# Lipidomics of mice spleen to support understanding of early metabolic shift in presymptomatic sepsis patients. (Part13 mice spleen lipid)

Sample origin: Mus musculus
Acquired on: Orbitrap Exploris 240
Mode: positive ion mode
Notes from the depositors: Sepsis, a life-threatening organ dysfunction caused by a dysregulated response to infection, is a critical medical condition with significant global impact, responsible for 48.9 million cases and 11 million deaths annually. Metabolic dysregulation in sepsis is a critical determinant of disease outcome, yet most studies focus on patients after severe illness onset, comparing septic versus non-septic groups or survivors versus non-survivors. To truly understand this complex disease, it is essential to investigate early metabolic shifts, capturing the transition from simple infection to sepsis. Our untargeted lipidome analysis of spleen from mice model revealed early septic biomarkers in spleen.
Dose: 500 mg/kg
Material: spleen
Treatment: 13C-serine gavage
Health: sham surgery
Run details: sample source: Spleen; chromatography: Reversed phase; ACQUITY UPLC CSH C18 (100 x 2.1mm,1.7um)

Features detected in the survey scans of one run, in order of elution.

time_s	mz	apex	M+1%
855	432.281	3.1e5	-
856	656.619	2.1e6	46
856	750.407	1.5e6	47
856	642.603	1.4e6	61
856	597.545	1.3e6	46
856	313.274	1.2e6	-
856	341.305	1.2e6	-
856	1232.041	8.4e5	70
856	681.495	7.6e5	-
856	548.504	6.8e5	-
856	674.609	6.2e5	-
856	1084.306	1.1e6	89
856	640.588	8.5e5	47
856	1308.297	7.2e5	-
856	1311.298	6.4e5	72
856	1254.331	4.9e5	-
856	677.487	4.6e5	-
856	705.502	4.6e5	-
856	780.596	4.3e5	-
856	1041.335	3.2e5	-
856	1252.330	3.1e5	-
857	894.695	1.8e6	52
857	1309.302	9.6e5	-
857	679.564	4.9e5	-
858	1112.339	2.1e6	111
858	1098.322	6.4e5	-
858	1341.338	5.2e5	106
858	1162.283	4.6e5	-
858	1445.377	3.3e5	-
858	1142.385	3.6e6	101
858	778.590	2.8e6	54
858	1115.194	1.5e6	104
858	721.596	1.4e6	53
858	716.640	9.7e5	46
858	355.070	9.5e5	-
858	1099.327	9.2e5	73
858	1115.226	9.1e5	-
858	1037.269	9.1e5	72
858	1159.289	8.1e5	-
858	1123.241	7.2e5	50
858	1141.367	6.0e5	-
858	645.543	5.6e5	40
858	225.043	4.1e5	-
858	963.710	3.4e5	-
858	239.149	3.4e5	-
858	278.843	3.4e5	-
858	279.093	3.3e5	-
858	1288.272	3.0e5	-
858	985.242	3.0e5	-
859	1156.393	2.7e6	98
859	1115.484	1.4e6	-
859	1116.515	1.3e6	-
859	1155.381	1.3e6	-
859	299.062	1.0e6	-
859	1430.237	3.6e5	-
859	1193.254	3.6e5	-
860	1188.362	2.8e6	-
860	1186.358	2.2e6	102
860	951.286	7.4e5	74
860	950.285	7.2e5	-
860	1146.263	6.9e5	81
860	771.259	4.5e5	-
860	1337.385	4.2e5	98
860	1482.240	3.8e5	-
860	744.593	2.3e6	62
860	1011.325	1.4e6	93
860	1010.324	1.3e6	-
860	749.548	1.2e6	65
860	1160.285	6.7e5	70
860	772.623	4.8e5	64
860	765.522	4.8e5	-
860	800.656	4.7e5	-
860	786.639	3.5e5	-
860	727.566	3.5e5	-
861	1280.299	8.2e5	117
861	774.357	4.1e5	-
862	1355.364	6.9e5	-
862	1354.357	4.0e5	-
862	870.695	1.2e6	59
862	1371.358	5.5e5	-
862	758.222	3.0e5	-
863	686.585	3.4e6	50
863	707.704	2.6e6	45
863	772.274	1.9e6	63
863	1318.232	1.3e6	115
863	693.689	7.1e5	54
863	1354.255	5.7e5	-
863	1101.305	4.0e5	96
863	706.683	3.4e5	-
863	749.749	3.2e5	-
863	735.735	3.0e5	-
864	1281.374	5.0e5	111
864	1356.251	4.5e5	-
864	1280.372	3.9e5	-
864	892.244	3.9e6	81
864	604.603	1.4e6	51
864	695.702	1.2e6	54
864	1232.274	7.5e5	-
864	794.686	5.8e5	-
864	656.583	5.0e5	-
864	660.569	4.5e5	45
864	850.654	4.4e5	-
864	1306.400	4.2e5	125
864	1148.335	3.4e5	-
864	948.307	3.2e5	94
865	644.596	2.6e6	48
865	1233.274	1.0e6	88
865	1476.241	1.0e6	130
865	1176.210	7.4e5	103
865	852.653	3.5e5	-
866	1248.330	4.2e5	105
866	1251.327	3.3e5	-
866	906.260	3.8e6	91
866	1262.355	2.5e6	124
866	1252.228	3.9e5	-
866	681.484	3.3e5	-
867	1326.322	2.8e6	-
867	299.062	1.0e6	-
867	1128.391	8.8e5	67
867	268.979	7.5e5	-
867	445.120	5.0e5	-
867	342.470	5.0e5	-
867	1438.457	4.8e5	109
867	1394.399	3.9e5	-
867	388.254	3.6e5	-
867	848.516	3.4e5	-
867	297.083	3.4e5	-
867	792.606	3.2e5	-
867	600.468	3.1e5	-
868	1369.165	3.8e6	104
868	1370.603	3.7e6	72
868	1389.308	3.3e6	126
868	1368.164	2.7e6	-
868	1369.210	2.4e6	133
868	1368.604	2.2e6	-
868	1369.560	2.2e6	73
868	1409.410	2.1e6	-
868	1334.343	1.6e6	90
868	359.028	1.6e6	-
868	1369.102	1.4e6	236
868	1355.361	1.3e6	-
868	1395.399	1.3e6	-
868	355.070	1.2e6	-
868	203.086	1.1e6	-
868	1369.666	1.1e6	-
868	1333.348	1.0e6	-
868	1353.355	8.2e5	120
868	1440.461	8.0e5	69
868	638.656	7.2e5	54
868	1112.341	7.2e5	104
868	285.010	6.7e5	-
868	565.567	6.6e5	-
868	818.263	5.9e5	71
868	342.603	5.3e5	60
868	1009.167	5.3e5	-
868	429.089	5.1e5	-
868	342.353	5.1e5	-
868	342.104	4.9e5	-
868	342.339	4.5e5	70
868	342.720	4.4e5	-
868	1419.386	4.4e5	-
868	1421.391	4.3e5	109
868	1084.306	4.2e5	-
868	227.448	4.2e5	-
868	570.458	4.1e5	-
868	925.273	3.8e5	-
868	342.852	3.8e5	-
868	342.090	3.8e5	-
868	225.043	3.5e5	-
868	549.507	3.3e5	-
868	1387.288	2.0e6	-
868	1126.392	7.2e5	107
868	1383.395	5.9e5	84
868	223.064	4.5e5	-
868	950.286	4.3e5	81
868	432.280	3.0e5	-
869	526.431	5.3e5	-
870	1101.212	8.8e5	69
870	829.717	4.4e5	-
870	1193.260	3.6e5	-
870	1100.214	5.9e5	-
872	1040.245	1.2e6	99
872	1430.347	3.3e5	93
872	1234.363	7.1e5	119
872	830.699	4.9e5	-
873	592.676	1.1e6	41
873	1294.283	5.5e5	116
873	856.715	4.0e5	64
874	1327.322	1.6e6	51
874	963.323	1.1e6	88
874	962.323	1.0e6	-
874	1370.282	4.8e5	82
874	1358.312	2.1e6	-
874	650.645	1.7e6	52
874	672.626	8.4e5	51
874	1368.276	3.8e5	-
875	1356.316	1.6e6	-
875	844.277	8.4e5	77
875	1229.400	9.4e5	-
875	203.086	7.6e5	-
